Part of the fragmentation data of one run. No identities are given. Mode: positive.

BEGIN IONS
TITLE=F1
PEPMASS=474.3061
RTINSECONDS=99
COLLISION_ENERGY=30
57.0334 35
59.0603 81
88.1119 62
94.8934 37
98.9954 35
101.0593 39
115.0755 100
129.0548 47
373.9474 37
END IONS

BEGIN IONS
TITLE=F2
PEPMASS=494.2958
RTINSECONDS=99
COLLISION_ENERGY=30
54.9849 69
88.1120 100
184.0729 78
212.1694 69
END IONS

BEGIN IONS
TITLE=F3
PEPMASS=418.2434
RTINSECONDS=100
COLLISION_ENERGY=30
69.9654 45
74.0966 62
88.1119 100
97.0644 86
123.0815 50
385.9368 50
END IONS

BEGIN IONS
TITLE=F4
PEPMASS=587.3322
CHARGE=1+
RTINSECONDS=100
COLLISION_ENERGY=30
122.5171 3
128.0704 100
165.1228 3
358.5595 3
433.6868 3
END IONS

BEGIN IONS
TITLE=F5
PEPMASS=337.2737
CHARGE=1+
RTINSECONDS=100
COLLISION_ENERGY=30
111.0804 87
115.0759 66
123.0795 78
181.0861 79
233.9753 76
337.2761 100
END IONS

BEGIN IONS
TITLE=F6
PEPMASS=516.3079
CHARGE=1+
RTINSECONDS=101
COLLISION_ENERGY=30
59.0604 48
88.1121 59
102.1274 38
104.1074 43
184.0737 100
337.0570 36
405.7629 25
END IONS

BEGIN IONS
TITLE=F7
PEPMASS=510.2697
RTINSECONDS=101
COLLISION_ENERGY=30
54.8676 75
68.6309 84
82.5408 72
88.1122 96
113.0599 100
116.5858 70
119.0853 84
122.1963 81
162.3003 83
225.7347 78
348.5242 67
END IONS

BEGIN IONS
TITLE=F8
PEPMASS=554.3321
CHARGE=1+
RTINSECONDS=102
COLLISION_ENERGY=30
88.1119 100
142.1703 2
182.7014 2
344.6199 2
END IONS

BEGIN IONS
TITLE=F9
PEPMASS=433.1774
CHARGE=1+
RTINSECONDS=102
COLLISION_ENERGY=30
59.0602 3
119.0853 100
120.0889 4
135.0800 3
170.8746 2
287.7679 1
296.8130 2
325.1083 1
335.8979 2
END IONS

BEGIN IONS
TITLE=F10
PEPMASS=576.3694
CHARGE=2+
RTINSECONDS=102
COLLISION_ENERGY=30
123.1171 17
149.1943 13
202.1077 49
376.7777 15
476.3197 31
497.1927 13
576.3685 100
768.4637 17
937.3440 14
END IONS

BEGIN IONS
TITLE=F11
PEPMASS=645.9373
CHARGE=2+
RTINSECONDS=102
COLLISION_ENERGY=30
140.1438 15
161.3488 9
184.0724 35
202.1080 9
341.2429 19
375.7666 8
476.3168 23
476.8210 14
485.2849 11
645.9373 100
824.5468 11
868.5554 11
1107.6945 10
END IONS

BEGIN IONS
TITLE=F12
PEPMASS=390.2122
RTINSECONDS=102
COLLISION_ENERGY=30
88.1119 100
99.0438 68
102.1274 58
111.1166 52
123.0806 65
143.1068 56
169.0849 70
184.1696 74
185.1726 60
193.8101 50
284.8779 56
END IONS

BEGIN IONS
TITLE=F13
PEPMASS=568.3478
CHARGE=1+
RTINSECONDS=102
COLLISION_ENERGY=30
102.1275 100
201.8210 7
202.1098 8
END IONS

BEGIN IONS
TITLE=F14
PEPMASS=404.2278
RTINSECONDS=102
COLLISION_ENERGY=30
88.1118 100
97.0649 38
99.0440 43
140.8805 32
END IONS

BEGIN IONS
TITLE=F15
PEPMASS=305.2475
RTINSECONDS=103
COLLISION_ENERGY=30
79.0410 28
235.1710 39
281.3002 35
305.2490 100
END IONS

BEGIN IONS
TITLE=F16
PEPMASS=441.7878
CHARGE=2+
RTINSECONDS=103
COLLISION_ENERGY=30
119.0852 18
123.1166 34
184.1337 18
184.1690 15
202.1071 18
216.1229 70
217.1254 8
234.1772 16
264.6681 9
284.1856 10
284.6831 45
285.1834 16
291.1930 9
334.7274 88
335.2292 34
391.7427 29
392.2467 18
441.7874 100
485.2850 14
585.3746 32
586.3783 10
628.4170 9
END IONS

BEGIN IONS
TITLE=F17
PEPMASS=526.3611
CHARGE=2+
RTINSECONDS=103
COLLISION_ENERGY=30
123.1163 7
184.1693 18
202.1072 8
284.6834 7
285.1818 6
302.1958 5
325.7222 11
326.2223 4
334.7280 19
335.2296 7
375.7668 43
376.2683 14
406.2574 5
426.2739 6
456.3013 7
456.8023 4
476.3165 38
476.8184 21
485.2847 5
526.3613 100
585.3735 12
868.5446 9
END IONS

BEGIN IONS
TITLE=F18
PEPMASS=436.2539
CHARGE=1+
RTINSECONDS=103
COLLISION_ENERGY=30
99.0435 49
119.0853 100
120.0890 37
390.1759 26
401.9797 30
END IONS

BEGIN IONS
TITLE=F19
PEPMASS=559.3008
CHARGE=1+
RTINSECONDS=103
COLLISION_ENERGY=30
60.0542 7
95.5726 7
117.6329 8
128.0704 100
237.4742 8
386.1709 9
END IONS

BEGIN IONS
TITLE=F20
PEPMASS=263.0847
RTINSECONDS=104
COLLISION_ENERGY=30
104.9927 50
178.0559 49
222.0470 38
263.0851 100
END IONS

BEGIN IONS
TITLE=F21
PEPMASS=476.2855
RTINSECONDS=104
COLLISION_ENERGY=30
53.3800 52
58.5371 62
63.3226 51
92.4603 59
93.5266 54
103.6094 54
109.1011 69
118.3927 52
119.0861 100
180.5276 51
392.2719 65
END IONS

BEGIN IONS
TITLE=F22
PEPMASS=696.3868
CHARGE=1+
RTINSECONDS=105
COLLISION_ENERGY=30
86.0965 4
125.0007 2
184.0732 100
281.7878 2
696.3876 3
END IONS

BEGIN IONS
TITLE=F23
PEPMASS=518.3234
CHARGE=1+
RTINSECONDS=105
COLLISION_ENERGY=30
58.8952 2
102.1286 2
184.0732 100
354.9117 2
END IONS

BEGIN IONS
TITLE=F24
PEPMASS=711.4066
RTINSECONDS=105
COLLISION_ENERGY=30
123.1166 25
157.8057 9
166.1574 9
184.0733 64
202.1079 29
215.9105 8
229.9600 8
237.9520 9
346.1506 45
357.2208 9
629.3243 80
711.4064 100
END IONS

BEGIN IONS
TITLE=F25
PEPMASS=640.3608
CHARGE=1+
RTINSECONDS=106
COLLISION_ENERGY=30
86.0965 4
104.1065 2
184.0732 100
185.0771 14
END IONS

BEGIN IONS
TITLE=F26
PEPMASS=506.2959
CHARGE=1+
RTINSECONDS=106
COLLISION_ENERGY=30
59.0602 38
74.0966 46
88.1117 58
97.0651 34
99.0440 43
184.0733 90
193.1454 27
215.8446 29
273.0417 26
316.6887 34
468.3522 100
END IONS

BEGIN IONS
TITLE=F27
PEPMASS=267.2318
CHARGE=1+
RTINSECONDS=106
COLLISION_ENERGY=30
69.0698 19
98.9841 49
109.1013 37
121.1011 41
123.0802 45
123.1167 41
125.0964 28
127.1113 29
135.1168 41
137.1326 60
167.1430 25
169.0854 20
177.1637 64
195.1744 100
231.2119 19
267.2333 52
END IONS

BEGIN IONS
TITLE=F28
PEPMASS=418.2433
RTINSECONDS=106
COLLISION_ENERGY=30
57.6112 48
81.4576 44
84.0498 42
88.1119 100
91.8490 48
123.0803 50
175.7315 50
END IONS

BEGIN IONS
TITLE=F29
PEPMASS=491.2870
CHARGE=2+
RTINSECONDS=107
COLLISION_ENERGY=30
105.6682 23
119.0850 89
123.1170 43
126.5291 17
137.0562 21
184.0733 28
187.2467 20
193.1380 100
193.6399 46
195.8296 20
202.1081 40
245.8393 18
384.7401 22
468.9998 17
473.3696 21
956.8737 21
END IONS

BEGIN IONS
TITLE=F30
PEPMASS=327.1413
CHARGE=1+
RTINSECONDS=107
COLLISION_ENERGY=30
59.7756 100
100.9817 89
102.9853 80
107.1552 88
END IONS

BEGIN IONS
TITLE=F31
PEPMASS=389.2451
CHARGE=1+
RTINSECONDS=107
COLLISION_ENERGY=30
56.0747 19
88.1124 28
184.1694 100
185.1731 62
232.0970 20
END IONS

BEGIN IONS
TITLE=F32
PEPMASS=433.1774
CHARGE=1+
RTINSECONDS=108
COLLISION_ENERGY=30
88.1122 1
119.0853 100
120.0888 3
133.0642 1
135.0805 1
END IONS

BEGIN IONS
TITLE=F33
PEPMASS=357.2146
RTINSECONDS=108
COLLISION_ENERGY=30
54.0776 12
68.9197 12
123.1169 40
147.1318 12
159.0656 21
202.1069 19
209.0783 14
216.1227 100
250.1549 32
END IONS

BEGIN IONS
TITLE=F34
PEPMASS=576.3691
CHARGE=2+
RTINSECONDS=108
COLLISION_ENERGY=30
123.1169 42
138.0536 20
184.1696 22
184.2503 24
202.1088 37
334.7285 24
375.7671 23
476.3157 31
576.3625 100
END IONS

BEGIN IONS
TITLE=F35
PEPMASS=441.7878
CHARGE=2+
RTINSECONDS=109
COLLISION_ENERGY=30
123.1166 32
184.1333 16
184.1688 15
202.1071 19
216.1227 63
234.1774 14
250.1539 8
264.6674 8
284.1859 10
284.6832 42
285.1841 18
291.1928 9
334.7275 80
335.2293 30
391.7435 23
392.2460 13
441.7878 100
485.2904 9
528.3264 6
585.3740 34
586.3794 9
628.4167 8
END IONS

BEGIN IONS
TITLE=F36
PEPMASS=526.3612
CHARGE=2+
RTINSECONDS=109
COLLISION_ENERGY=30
123.1169 8
133.0857 4
184.1690 14
202.1074 6
284.6839 9
285.1822 6
302.1962 5
325.7214 5
334.7273 23
335.2296 4
375.7674 33
376.2672 12
406.7589 3
426.2730 6
456.3017 6
476.3177 35
476.8176 17
485.2891 3
526.3615 100
585.3726 8
868.5614 8
869.5577 3
END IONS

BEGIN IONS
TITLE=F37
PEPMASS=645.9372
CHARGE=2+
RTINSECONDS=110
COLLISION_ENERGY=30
136.2841 10
140.1436 18
184.0732 35
202.1072 16
248.7607 12
302.0890 8
341.2429 26
423.3157 9
476.3198 31
505.2297 10
645.9380 100
844.1570 9
868.5480 16
1107.7234 11
1108.6946 18
1154.2721 13
END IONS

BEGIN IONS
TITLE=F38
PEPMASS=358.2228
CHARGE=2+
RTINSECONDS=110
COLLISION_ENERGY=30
88.1118 76
89.0344 45
110.4124 45
123.1165 100
144.1029 43
160.8375 43
180.4573 42
202.1077 45
216.1236 100
219.0684 42
250.6553 63
323.5922 46
417.2382 50
END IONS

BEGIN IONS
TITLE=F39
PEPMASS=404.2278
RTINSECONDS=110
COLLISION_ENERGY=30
88.1120 100
99.0442 60
125.8275 45
156.0621 37
333.8287 37
END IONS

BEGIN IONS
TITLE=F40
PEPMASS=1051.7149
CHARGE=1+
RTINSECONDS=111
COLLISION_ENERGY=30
116.8581 5
166.1587 11
184.1694 57
202.1061 8
285.1823 11
302.1966 6
385.2690 19
467.3495 19
585.3767 6
668.3052 4
668.4489 16
750.5264 16
872.4673 4
951.6298 6
1051.7146 100
END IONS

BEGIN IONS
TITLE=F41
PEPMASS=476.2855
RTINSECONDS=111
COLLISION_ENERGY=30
58.9539 10
71.0375 10
86.9868 9
93.0699 10
123.0808 14
335.2581 100
364.1757 14
443.7429 11
END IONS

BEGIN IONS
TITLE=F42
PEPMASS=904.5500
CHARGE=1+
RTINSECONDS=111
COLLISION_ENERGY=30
166.1592 9
184.0731 100
184.1691 38
298.2037 9
443.7837 4
467.3475 14
581.3809 7
750.5281 5
904.5441 23
END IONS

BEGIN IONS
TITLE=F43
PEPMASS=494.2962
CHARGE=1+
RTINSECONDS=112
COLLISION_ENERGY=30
82.9663 66
88.9930 65
97.0639 86
99.0439 100
123.1167 73
432.5184 61
471.0350 65
END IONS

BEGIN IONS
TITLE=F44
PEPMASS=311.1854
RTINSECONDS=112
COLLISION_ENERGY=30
82.9971 52
106.9141 43
109.1015 100
123.1161 61
151.1132 45
246.8762 47
END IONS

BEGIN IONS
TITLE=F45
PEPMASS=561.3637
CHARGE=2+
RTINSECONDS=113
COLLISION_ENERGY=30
123.1167 32
140.1437 19
166.1583 10
171.1257 9
202.1069 35
212.1649 9
216.1226 45
284.1854 13
298.2006 22
312.7143 62
313.2153 18
325.7205 15
341.2433 19
353.7531 14
454.3026 24
485.2847 10
495.3410 23
495.8430 10
541.3495 17
561.3643 100
824.5254 27
825.5336 10
END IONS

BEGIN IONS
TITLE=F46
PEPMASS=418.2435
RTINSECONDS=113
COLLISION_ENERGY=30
88.1125 100
101.9006 82
113.0598 65
353.1864 62
378.7917 66
END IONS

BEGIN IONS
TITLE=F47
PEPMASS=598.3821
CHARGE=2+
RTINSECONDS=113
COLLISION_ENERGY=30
128.7276 15
202.1070 15
246.1357 44
247.0061 14
328.2135 23
375.7690 25
406.7451 16
476.3185 30
485.2838 20
598.3835 100
868.5457 16
1012.5988 35
END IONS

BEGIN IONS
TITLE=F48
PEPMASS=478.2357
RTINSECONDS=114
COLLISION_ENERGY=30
97.0647 36
99.0434 47
109.8519 35
119.0851 100
123.0816 37
358.8840 37
468.3711 36
END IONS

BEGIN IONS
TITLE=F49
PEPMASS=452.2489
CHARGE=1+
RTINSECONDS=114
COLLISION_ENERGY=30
52.7149 79
62.4707 88
73.3061 80
88.1118 100
95.4262 100
99.7301 85
174.0669 84
END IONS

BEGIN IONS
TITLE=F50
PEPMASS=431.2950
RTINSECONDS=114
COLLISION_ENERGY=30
58.0652 61
88.1118 65
102.0914 70
119.0856 100
123.1167 95
171.1244 42
202.1081 71
234.1768 47
247.2051 38
279.9880 38
312.7142 52
313.2141 59
334.7264 67
404.8564 40
END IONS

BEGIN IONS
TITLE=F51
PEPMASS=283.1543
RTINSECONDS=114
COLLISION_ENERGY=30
69.0700 100
95.0854 65
104.9922 70
107.0856 74
109.1019 75
127.1123 55
135.1164 63
153.1252 56
283.1516 84
END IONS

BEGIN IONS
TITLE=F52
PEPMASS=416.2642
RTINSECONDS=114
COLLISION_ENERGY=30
56.0858 14
88.1118 34
119.0847 100
120.0886 65
315.9732 15
END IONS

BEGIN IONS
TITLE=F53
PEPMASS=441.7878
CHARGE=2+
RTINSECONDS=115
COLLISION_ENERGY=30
102.1277 23
123.1164 50
150.6125 20
198.7530 21
202.1062 27
234.1781 27
264.6675 23
284.6847 33
334.7275 100
335.2296 43
441.7886 70
491.5986 21
675.2057 20
END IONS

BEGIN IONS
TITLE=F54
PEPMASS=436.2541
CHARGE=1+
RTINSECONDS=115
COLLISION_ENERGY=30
74.4174 77
97.0650 80
101.0586 100
113.5604 75
119.6841 85
159.5057 95
185.2988 74
END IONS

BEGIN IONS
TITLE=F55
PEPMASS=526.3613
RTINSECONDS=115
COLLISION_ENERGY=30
89.0594 31
94.9042 13
102.0913 45
123.1166 27
133.0857 21
177.1124 15
184.1691 28
202.1082 15
273.1714 14
284.6848 28
334.7292 33
341.1187 16
375.7685 36
419.2758 15
476.3177 41
526.3627 100
END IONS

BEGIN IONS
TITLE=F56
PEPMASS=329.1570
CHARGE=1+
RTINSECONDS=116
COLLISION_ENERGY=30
51.5644 47
230.0941 100
255.1208 80
329.1544 63
END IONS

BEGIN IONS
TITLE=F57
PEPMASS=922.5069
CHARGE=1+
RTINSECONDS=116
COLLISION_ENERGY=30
124.9998 2
184.0731 100
257.1989 2
END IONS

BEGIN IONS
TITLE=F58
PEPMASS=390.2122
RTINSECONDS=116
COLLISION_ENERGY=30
65.9842 65
88.1118 100
97.0645 75
115.8844 64
149.0235 90
END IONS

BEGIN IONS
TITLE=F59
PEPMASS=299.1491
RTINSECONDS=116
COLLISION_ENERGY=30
85.9817 63
299.1496 100
END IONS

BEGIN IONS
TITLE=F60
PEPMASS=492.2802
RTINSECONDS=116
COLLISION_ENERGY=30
76.0385 48
84.0570 52
88.1114 56
97.0645 60
99.0443 66
123.1171 78
202.1061 66
216.1241 56
363.1708 100
391.7453 50
434.4355 50
END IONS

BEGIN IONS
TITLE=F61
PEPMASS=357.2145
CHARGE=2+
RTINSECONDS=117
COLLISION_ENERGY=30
81.0696 8
89.4592 6
115.0390 8
119.9875 6
123.1163 36
123.5326 7
143.0947 23
143.5969 9
159.0647 31
176.0923 9
202.1078 24
209.0786 9
216.1230 100
217.1265 7
245.2430 6
250.1541 81
250.6563 18
357.2135 21
416.2276 43
492.6077 6
END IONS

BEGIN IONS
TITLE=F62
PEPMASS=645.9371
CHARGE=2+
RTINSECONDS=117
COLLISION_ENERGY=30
140.1438 13
166.1588 5
184.0733 20
184.1700 15
202.1076 8
334.7271 6
341.2419 16
375.7665 15
423.3223 7
454.3036 6
476.3149 25
476.8130 7
485.2819 6
495.3456 12
517.3568 6
517.8511 6
595.8922 8
596.4000 5
645.9372 100
868.5600 12
869.5601 7
1107.7056 11
END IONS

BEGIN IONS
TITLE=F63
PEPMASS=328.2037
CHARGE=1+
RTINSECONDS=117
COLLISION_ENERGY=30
134.8568 6
174.0319 29
230.0939 100
286.1581 7
END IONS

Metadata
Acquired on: Thermo Orbitrap ID-X Tribrid
Run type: pooled QC
Method: positive mode lipidomics, C18
Run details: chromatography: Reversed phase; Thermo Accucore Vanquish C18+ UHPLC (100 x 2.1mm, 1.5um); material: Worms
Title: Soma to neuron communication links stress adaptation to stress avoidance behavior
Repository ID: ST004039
